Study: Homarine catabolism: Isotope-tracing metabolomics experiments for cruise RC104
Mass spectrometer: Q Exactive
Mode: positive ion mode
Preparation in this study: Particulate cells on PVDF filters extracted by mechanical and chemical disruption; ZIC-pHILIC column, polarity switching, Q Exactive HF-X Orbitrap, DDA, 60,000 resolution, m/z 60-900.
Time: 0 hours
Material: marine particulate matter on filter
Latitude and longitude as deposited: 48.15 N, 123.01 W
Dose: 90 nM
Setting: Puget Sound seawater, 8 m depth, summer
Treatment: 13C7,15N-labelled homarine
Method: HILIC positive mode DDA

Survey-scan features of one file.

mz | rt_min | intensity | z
142.026 | 13.35 | 2.0e4 | -
125.047 | 13.35 | 1.2e4 | -
359.138 | 13.35 | 9.9e3 | -
374.962 | 13.35 | 7.6e3 | -
390.939 | 13.38 | 9.9e3 | -
210.058 | 13.38 | 8.5e3 | -
181.163 | 13.38 | 7.6e3 | -
344.955 | 13.38 | 7.6e3 | -
334.089 | 13.40 | 1.7e4 | -
320.109 | 13.40 | 1.4e4 | -
186.961 | 13.40 | 8.2e3 | -
101.028 | 13.40 | 7.8e3 | -
309.954 | 13.40 | 7.5e3 | -
117.139 | 13.40 | 7.4e3 | -
272.143 | 13.43 | 1.7e4 | -
123.015 | 13.43 | 1.0e4 | -
230.248 | 13.43 | 8.5e3 | -
304.993 | 13.43 | 7.9e3 | -
328.978 | 13.45 | 4.2e4 | -
198.012 | 13.45 | 1.7e4 | -
311.966 | 13.45 | 1.3e4 | -
123.066 | 13.45 | 1.0e4 | -
183.078 | 13.45 | 9.3e3 | -
261.143 | 13.45 | 8.2e3 | -
141.022 | 13.45 | 7.1e3 | -
319.115 | 13.47 | 1.1e4 | -
498.915 | 13.47 | 1.0e4 | -
77.039 | 13.47 | 9.6e3 | -
111.541 | 13.47 | 9.4e3 | -
196.975 | 13.47 | 7.6e3 | -
96.958 | 13.50 | 1.9e4 | -
215.089 | 13.50 | 1.6e4 | -
112.051 | 13.50 | 1.3e4 | -
142.048 | 13.50 | 1.3e4 | -
324.059 | 13.50 | 1.0e4 | -
163.075 | 13.50 | 8.1e3 | -
500.948 | 13.50 | 7.1e3 | -
558.917 | 13.52 | 1.0e4 | -
183.035 | 13.52 | 9.9e3 | -
224.987 | 13.52 | 8.4e3 | -
142.123 | 13.52 | 7.7e3 | -
123.112 | 13.55 | 1.1e4 | -
649.881 | 13.55 | 9.3e3 | -
179.064 | 13.55 | 8.1e3 | -
454.960 | 13.55 | 7.2e3 | -
95.050 | 13.57 | 4.0e4 | -
76.076 | 13.57 | 1.5e4 | -
524.896 | 13.57 | 9.8e3 | -
134.096 | 13.57 | 7.2e3 | -
439.994 | 13.59 | 1.8e4 | 1
142.048 | 13.59 | 1.7e4 | -
416.978 | 13.59 | 1.0e4 | -
253.952 | 13.59 | 8.3e3 | -
171.185 | 13.59 | 8.2e3 | -
89.060 | 13.61 | 1.1e4 | -
62.982 | 13.61 | 1.0e4 | -
382.958 | 13.61 | 8.4e3 | -
663.861 | 13.61 | 8.2e3 | -
98.989 | 13.61 | 8.0e3 | -
242.996 | 13.61 | 7.9e3 | -
95.050 | 13.64 | 3.5e4 | -
522.202 | 13.64 | 1.4e4 | -
186.036 | 13.64 | 1.1e4 | -
170.027 | 13.64 | 7.5e3 | -
104.037 | 13.64 | 7.2e3 | -
273.253 | 13.66 | 8.9e3 | -
86.097 | 13.68 | 1.0e4 | -
187.144 | 13.68 | 9.6e3 | -
375.116 | 13.68 | 7.2e3 | -
140.015 | 13.71 | 2.1e4 | -
523.895 | 13.71 | 1.3e4 | -
344.955 | 13.71 | 8.3e3 | -
165.030 | 13.71 | 8.1e3 | -
217.107 | 13.71 | 7.9e3 | -
117.066 | 13.71 | 7.9e3 | -
165.051 | 13.71 | 7.8e3 | -
147.008 | 13.71 | 6.8e3 | -
223.987 | 13.73 | 2.7e4 | -
236.953 | 13.73 | 1.2e4 | -
336.326 | 13.73 | 6.9e3 | -
352.980 | 13.76 | 1.7e4 | -
239.964 | 13.76 | 1.6e4 | -
409.984 | 13.76 | 9.9e3 | -
197.972 | 13.76 | 9.7e3 | -
138.055 | 13.76 | 8.9e3 | -
83.039 | 13.76 | 8.3e3 | -
230.248 | 13.76 | 8.2e3 | -
355.368 | 13.76 | 8.2e3 | -
178.123 | 13.76 | 8.1e3 | -
165.147 | 13.76 | 8.0e3 | -
128.071 | 13.76 | 7.0e3 | -
194.084 | 13.78 | 4.0e4 | -
157.979 | 13.78 | 2.9e4 | -
74.531 | 13.78 | 1.3e4 | -
394.006 | 13.78 | 9.5e3 | -
68.050 | 13.81 | 8.5e3 | -
470.938 | 13.81 | 8.2e3 | -
88.113 | 13.81 | 8.1e3 | -
196.975 | 13.81 | 8.0e3 | -
117.102 | 13.81 | 6.9e3 | -
141.014 | 13.83 | 2.4e4 | -
303.959 | 13.83 | 9.2e3 | -
544.938 | 13.83 | 8.8e3 | -
162.929 | 13.83 | 8.1e3 | -
412.947 | 13.85 | 1.8e4 | -
454.960 | 13.85 | 8.0e3 | -
63.064 | 13.85 | 7.3e3 | -
102.022 | 13.88 | 3.9e4 | -
225.207 | 13.88 | 2.0e4 | -
128.954 | 13.88 | 9.7e3 | -
206.934 | 13.88 | 8.0e3 | -
104.049 | 13.88 | 7.5e3 | -
747.830 | 13.88 | 7.1e3 | -
91.543 | 13.88 | 7.0e3 | -
503.911 | 13.90 | 1.2e4 | -
114.956 | 13.90 | 1.2e4 | -
123.015 | 13.90 | 1.1e4 | -
642.887 | 13.90 | 9.0e3 | -
103.087 | 13.90 | 7.7e3 | -
142.004 | 13.90 | 7.5e3 | -
99.971 | 13.90 | 7.4e3 | -
180.998 | 13.90 | 7.2e3 | -
233.980 | 13.92 | 3.0e4 | -
179.997 | 13.92 | 1.9e4 | -
190.956 | 13.92 | 1.9e4 | -
144.052 | 13.92 | 1.5e4 | -
139.028 | 13.92 | 1.0e4 | -
344.955 | 13.92 | 9.3e3 | -
224.987 | 13.92 | 7.8e3 | -
171.959 | 13.95 | 4.1e4 | -
123.394 | 13.95 | 1.4e4 | -
222.057 | 13.95 | 1.1e4 | -
543.941 | 13.95 | 1.0e4 | -
133.063 | 13.95 | 1.0e4 | -
201.001 | 13.95 | 1.0e4 | -
240.985 | 13.95 | 1.0e4 | -
525.893 | 13.95 | 8.6e3 | -
120.972 | 13.97 | 2.9e4 | -
308.990 | 13.97 | 1.2e4 | -
229.950 | 13.97 | 1.0e4 | -
104.031 | 13.97 | 8.6e3 | -
160.023 | 13.97 | 7.7e3 | -
353.981 | 13.97 | 7.7e3 | -
312.016 | 13.97 | 7.1e3 | -
232.984 | 14.00 | 2.6e4 | -
346.950 | 14.00 | 1.3e4 | -
116.107 | 14.00 | 8.7e3 | -
242.996 | 14.00 | 8.7e3 | -
329.964 | 14.00 | 8.2e3 | -
188.923 | 14.00 | 7.3e3 | -
130.933 | 14.02 | 2.0e4 | -
255.962 | 14.02 | 1.1e4 | -
243.016 | 14.02 | 1.0e4 | -
497.918 | 14.02 | 9.7e3 | -
86.080 | 14.02 | 7.2e3 | -
221.023 | 14.05 | 4.2e4 | -
222.024 | 14.05 | 1.2e4 | -
123.112 | 14.05 | 8.2e3 | -
151.035 | 14.07 | 2.8e4 | -
186.185 | 14.07 | 8.9e3 | -
295.978 | 14.07 | 8.4e3 | -
500.948 | 14.07 | 7.5e3 | -
120.033 | 14.07 | 7.1e3 | -
368.957 | 14.09 | 1.1e4 | -
415.981 | 14.09 | 9.2e3 | -
256.976 | 14.09 | 9.0e3 | -
226.034 | 14.09 | 7.4e3 | -
130.134 | 14.09 | 7.0e3 | -
359.138 | 14.09 | 6.6e3 | -
134.118 | 14.11 | 1.2e4 | -
254.965 | 14.11 | 8.9e3 | -
123.016 | 14.11 | 8.6e3 | -
278.063 | 14.11 | 8.1e3 | -
187.126 | 14.11 | 8.0e3 | -
219.047 | 14.11 | 7.1e3 | -
142.048 | 14.14 | 1.6e4 | -
182.034 | 14.14 | 1.3e4 | -
237.001 | 14.14 | 1.2e4 | -
345.942 | 14.14 | 1.2e4 | -
104.908 | 14.14 | 8.8e3 | -
229.199 | 14.14 | 8.3e3 | -
140.017 | 14.14 | 7.1e3 | -
145.028 | 14.14 | 6.6e3 | -
260.151 | 14.16 | 1.8e4 | -
154.948 | 14.16 | 1.3e4 | -
145.934 | 14.16 | 1.0e4 | -
261.946 | 14.16 | 9.8e3 | -
115.095 | 14.16 | 9.5e3 | -
164.612 | 14.16 | 9.1e3 | -
273.127 | 14.16 | 7.2e3 | -
316.995 | 14.16 | 7.0e3 | -
219.989 | 14.18 | 1.7e4 | -
88.096 | 14.18 | 1.2e4 | -
309.954 | 14.18 | 9.3e3 | -
324.968 | 14.18 | 8.9e3 | -
62.982 | 14.18 | 8.1e3 | -
226.024 | 14.18 | 7.3e3 | -
300.965 | 14.18 | 7.2e3 | -
253.965 | 14.21 | 2.6e4 | -
267.976 | 14.21 | 2.4e4 | -
142.048 | 14.21 | 1.4e4 | -
301.952 | 14.21 | 9.2e3 | -
186.944 | 14.21 | 8.7e3 | -
193.133 | 14.21 | 8.1e3 | -
217.107 | 14.21 | 7.8e3 | -
684.255 | 14.21 | 7.5e3 | -
239.985 | 14.23 | 3.4e4 | -
156.983 | 14.23 | 2.4e4 | -
122.688 | 14.23 | 1.5e4 | -
173.992 | 14.26 | 2.9e4 | -
238.988 | 14.26 | 2.6e4 | -
340.081 | 14.26 | 9.3e3 | -
206.934 | 14.26 | 8.8e3 | -
136.971 | 14.26 | 7.8e3 | -
169.047 | 14.26 | 7.6e3 | -
167.013 | 14.26 | 7.1e3 | -
124.004 | 14.28 | 2.6e4 | -
280.999 | 14.28 | 1.0e4 | -
164.080 | 14.30 | 1.4e4 | -
123.066 | 14.30 | 9.5e3 | -
141.022 | 14.30 | 7.4e3 | -
147.008 | 14.30 | 7.0e3 | -
282.969 | 14.32 | 2.7e4 | -
139.028 | 14.32 | 1.1e4 | -
375.116 | 14.32 | 7.6e3 | -
186.016 | 14.32 | 7.2e3 | -
131.082 | 14.32 | 7.0e3 | -
468.904 | 14.35 | 1.2e4 | -
225.980 | 14.35 | 9.8e3 | -
150.027 | 14.35 | 7.4e3 | -
240.956 | 14.37 | 1.3e4 | -
95.086 | 14.37 | 8.2e3 | -
274.932 | 14.37 | 6.9e3 | -
350.964 | 14.40 | 1.9e4 | -
327.993 | 14.40 | 1.1e4 | -
142.938 | 14.40 | 1.1e4 | -
285.004 | 14.40 | 1.1e4 | -
343.295 | 14.42 | 1.2e4 | -
181.163 | 14.42 | 8.2e3 | -
363.960 | 14.44 | 2.2e4 | -
338.924 | 14.44 | 8.5e3 | -
187.126 | 14.44 | 7.0e3 | -
86.080 | 14.44 | 6.9e3 | -
396.913 | 14.46 | 2.8e4 | -
281.920 | 14.46 | 1.6e4 | -
213.098 | 14.49 | 3.2e4 | -
551.872 | 14.49 | 1.7e4 | -
96.045 | 14.49 | 9.3e3 | -
91.030 | 14.51 | 3.2e4 | -
409.931 | 14.51 | 1.5e4 | -
254.973 | 14.51 | 1.3e4 | -
251.915 | 14.51 | 1.3e4 | -
153.957 | 14.51 | 1.2e4 | -
355.368 | 14.51 | 1.0e4 | -
252.144 | 14.51 | 9.7e3 | -
104.049 | 14.51 | 9.4e3 | -
261.997 | 14.53 | 3.6e4 | -
511.895 | 14.53 | 3.5e4 | -
597.958 | 14.53 | 3.1e4 | -
179.010 | 14.53 | 2.0e4 | -
585.875 | 14.53 | 1.7e4 | -
374.932 | 14.53 | 1.4e4 | -
626.888 | 14.53 | 1.2e4 | -
295.988 | 14.53 | 1.2e4 | -
296.935 | 14.53 | 1.1e4 | -
74.033 | 14.53 | 1.1e4 | -
203.994 | 14.53 | 1.0e4 | -
158.154 | 14.53 | 1.0e4 | -
178.997 | 14.53 | 8.1e3 | -
598.892 | 14.55 | 3.5e4 | -
713.886 | 14.55 | 2.1e4 | -
700.855 | 14.55 | 1.9e4 | -
210.058 | 14.55 | 1.9e4 | -
276.053 | 14.55 | 1.7e4 | -
232.999 | 14.55 | 1.7e4 | -
111.541 | 14.55 | 1.6e4 | -
247.020 | 14.55 | 1.3e4 | -
222.967 | 14.55 | 1.1e4 | -
823.491 | 14.55 | 1.1e4 | -
231.994 | 14.55 | 9.5e3 | -
599.954 | 14.55 | 8.9e3 | -
238.981 | 14.55 | 7.2e3 | -
252.964 | 14.57 | 3.9e4 | -
448.899 | 14.57 | 3.6e4 | -
482.965 | 14.57 | 3.6e4 | -
826.885 | 14.57 | 3.6e4 | -
880.488 | 14.57 | 3.5e4 | -
364.014 | 14.57 | 3.2e4 | -
220.023 | 14.57 | 3.1e4 | -
249.018 | 14.57 | 3.0e4 | -
296.972 | 14.57 | 3.0e4 | -
650.500 | 14.57 | 3.0e4 | -
235.950 | 14.57 | 2.8e4 | -
699.906 | 14.57 | 2.6e4 | -
395.951 | 14.57 | 2.4e4 | -
115.059 | 14.57 | 2.3e4 | -
651.498 | 14.57 | 2.1e4 | -
596.994 | 14.57 | 2.1e4 | -
712.952 | 14.57 | 2.1e4 | -
83.038 | 14.57 | 1.9e4 | -
577.972 | 14.57 | 1.8e4 | -
625.840 | 14.57 | 1.7e4 | -
814.899 | 14.57 | 1.6e4 | -
585.862 | 14.57 | 1.5e4 | -
239.018 | 14.57 | 1.5e4 | -
222.987 | 14.57 | 1.4e4 | -
828.881 | 14.57 | 1.3e4 | -
252.013 | 14.57 | 1.3e4 | -
513.892 | 14.57 | 1.3e4 | -
462.978 | 14.57 | 1.3e4 | -
134.032 | 14.57 | 1.3e4 | -
369.955 | 14.57 | 1.2e4 | -
354.925 | 14.57 | 1.1e4 | -
450.895 | 14.57 | 9.9e3 | -
699.807 | 14.57 | 9.7e3 | -
235.938 | 14.57 | 9.4e3 | -
153.051 | 14.57 | 9.2e3 | -
347.984 | 14.57 | 8.0e3 | -
816.948 | 14.57 | 6.8e3 | -
469.918 | 14.59 | 3.7e4 | -
765.494 | 14.59 | 3.7e4 | 1
345.988 | 14.59 | 3.4e4 | -
584.912 | 14.59 | 3.3e4 | -
90.526 | 14.59 | 3.3e4 | -
94.544 | 14.59 | 3.3e4 | -
161.059 | 14.59 | 3.2e4 | -
177.948 | 14.59 | 3.0e4 | -
339.345 | 14.59 | 2.7e4 | -
365.019 | 14.59 | 2.7e4 | -
179.981 | 14.59 | 2.5e4 | -
510.846 | 14.59 | 2.4e4 | -
310.952 | 14.59 | 2.3e4 | -
83.536 | 14.59 | 2.3e4 | -
280.958 | 14.59 | 1.7e4 | -
278.012 | 14.59 | 1.7e4 | -
609.862 | 14.59 | 1.6e4 | -
91.543 | 14.59 | 1.6e4 | -
512.896 | 14.59 | 1.3e4 | -
482.001 | 14.59 | 1.3e4 | -
464.877 | 14.59 | 1.2e4 | -
683.829 | 14.59 | 1.1e4 | -
690.970 | 14.59 | 1.1e4 | -
370.902 | 14.59 | 1.0e4 | -
527.873 | 14.59 | 7.9e3 | -
470.881 | 14.61 | 4.1e4 | -
367.971 | 14.61 | 3.9e4 | -
496.865 | 14.61 | 2.8e4 | -
295.975 | 14.61 | 2.3e4 | -
279.961 | 14.61 | 2.1e4 | -
336.001 | 14.61 | 2.0e4 | -
461.928 | 14.61 | 1.9e4 | -
436.878 | 14.61 | 1.8e4 | -
472.877 | 14.61 | 1.4e4 | -
228.232 | 14.61 | 1.4e4 | -
353.997 | 14.61 | 1.4e4 | -
700.869 | 14.61 | 1.4e4 | -
133.425 | 14.61 | 1.2e4 | -
584.813 | 14.61 | 1.2e4 | -
198.128 | 14.61 | 9.8e3 | -
568.836 | 14.61 | 8.9e3 | -
268.951 | 14.61 | 8.5e3 | -
535.895 | 14.61 | 8.5e3 | -
294.946 | 14.61 | 7.4e3 | -
60.067 | 14.61 | 6.8e3 | -
158.096 | 14.61 | 6.8e3 | -
95.048 | 14.64 | 4.2e4 | -
335.964 | 14.64 | 2.5e4 | -
278.968 | 14.64 | 2.4e4 | -
394.955 | 14.64 | 2.0e4 | -
245.020 | 14.64 | 1.8e4 | -
711.989 | 14.64 | 1.3e4 | -
293.945 | 14.64 | 1.3e4 | -
178.123 | 14.64 | 1.0e4 | -
116.107 | 14.64 | 7.3e3 | -
95.546 | 14.66 | 2.7e4 | -
256.263 | 14.66 | 1.5e4 | -
483.907 | 14.66 | 8.9e3 | -
338.924 | 14.66 | 8.0e3 | -
827.945 | 14.66 | 8.0e3 | -
477.905 | 14.68 | 2.0e4 | -
263.994 | 14.68 | 1.9e4 | -
220.133 | 14.68 | 1.8e4 | -
495.869 | 14.68 | 1.8e4 | -
340.944 | 14.68 | 1.0e4 | -
422.898 | 14.70 | 2.9e4 | -
112.062 | 14.73 | 1.9e4 | -
144.138 | 14.73 | 1.6e4 | -
236.074 | 14.73 | 1.3e4 | -
206.990 | 14.73 | 1.2e4 | -
138.055 | 14.73 | 7.6e3 | -
195.959 | 14.75 | 2.1e4 | -
416.079 | 14.75 | 1.9e4 | -
115.060 | 14.75 | 1.8e4 | -
234.185 | 14.75 | 1.2e4 | -
80.050 | 14.75 | 1.2e4 | -
89.060 | 14.75 | 1.1e4 | -
160.023 | 14.75 | 1.0e4 | -
175.123 | 14.75 | 9.6e3 | -
286.967 | 14.75 | 8.1e3 | -
199.188 | 14.75 | 7.3e3 | -
